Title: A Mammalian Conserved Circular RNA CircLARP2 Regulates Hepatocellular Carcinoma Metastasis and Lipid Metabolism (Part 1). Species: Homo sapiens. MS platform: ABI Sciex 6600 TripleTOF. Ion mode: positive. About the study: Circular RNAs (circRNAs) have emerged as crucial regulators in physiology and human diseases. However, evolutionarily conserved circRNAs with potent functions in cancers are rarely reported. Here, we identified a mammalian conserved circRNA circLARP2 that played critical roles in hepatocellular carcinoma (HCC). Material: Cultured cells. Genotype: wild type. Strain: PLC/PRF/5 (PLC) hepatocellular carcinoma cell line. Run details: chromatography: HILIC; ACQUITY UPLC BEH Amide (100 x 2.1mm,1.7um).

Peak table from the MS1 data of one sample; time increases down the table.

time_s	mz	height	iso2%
479	863.757	6.4e3	-
479	863.468	6.0e3	-
479	1007.213	4.1e3	-
479	192.032	3.5e3	-
479	1007.049	3.0e3	-
479	687.194	2.8e3	-
479	755.788	2.7e3	-
479	158.091	2.4e3	-
480	261.035	6.6e3	-
480	654.056	6.5e3	-
480	303.046	4.3e3	-
480	203.048	4.2e3	-
480	146.026	3.4e3	-
480	864.043	2.3e3	-
481	249.053	1.5e4	-
481	370.072	9.1e3	-
481	336.047	8.9e3	-
481	186.053	7.5e3	-
481	127.038	4.5e3	-
481	203.046	4.5e3	-
481	225.015	4.3e3	-
481	307.057	2.9e3	-
481	124.038	2.6e3	-
481	391.182	2.5e3	-
482	598.065	1.3e4	-
482	603.021	1.3e4	-
482	442.746	1.0e4	-
482	250.036	7.6e3	-
482	859.728	7.2e3	-
482	793.427	7.0e3	-
482	793.675	6.5e3	-
482	248.035	6.3e3	-
482	138.054	5.9e3	-
482	793.178	3.9e3	-
482	282.116	3.7e3	-
482	291.152	3.3e3	-
482	760.687	2.5e3	-
482	229.152	2.2e3	-
482	344.058	9.0e3	-
482	581.040	8.1e3	-
482	243.074	6.0e3	-
482	760.556	4.6e3	-
482	332.072	3.7e3	-
482	70.065	3.2e3	-
482	307.029	2.9e3	-
483	180.087	1.9e4	-
483	286.054	9.7e3	-
483	367.131	9.3e3	-
483	196.072	8.7e3	-
483	276.071	7.7e3	-
483	339.106	5.9e3	-
483	443.243	4.9e3	-
483	264.106	3.6e3	-
483	425.104	3.5e3	-
483	695.373	3.3e3	-
483	396.139	3.3e3	-
483	529.980	2.8e3	-
483	760.434	2.5e3	-
483	293.095	2.5e3	-
483	760.802	2.4e3	-
483	354.117	2.2e3	-
484	472.575	1.0e4	-
484	188.116	6.8e3	-
484	437.150	6.7e3	-
484	944.143	4.9e3	-
484	868.916	2.9e3	-
484	307.060	2.8e3	-
484	962.118	2.7e3	-
484	426.004	2.6e3	-
484	156.043	2.5e3	-
484	760.677	2.5e3	-
484	700.336	2.4e3	-
484	869.355	2.4e3	-
485	338.075	1.9e4	-
485	241.030	1.0e4	-
485	421.108	6.8e3	-
485	449.077	3.8e3	-
485	134.026	3.8e3	-
485	624.078	2.9e3	-
485	298.095	2.9e3	-
485	256.926	2.4e3	-
485	158.950	2.4e3	-
486	335.063	1.3e4	-
486	186.074	8.2e3	-
486	646.164	3.5e3	-
486	333.056	3.5e3	-
486	445.074	2.8e3	-
486	293.099	2.8e3	-
486	240.167	5.8e3	-
486	444.030	4.9e3	-
486	179.129	3.8e3	-
486	869.207	3.0e3	-
487	176.121	5.4e3	-
487	250.092	5.2e3	-
487	444.061	4.5e3	-
487	234.129	4.3e3	-
487	306.216	3.7e3	-
487	601.329	3.6e3	-
487	233.637	2.8e3	-
487	210.086	2.2e3	-
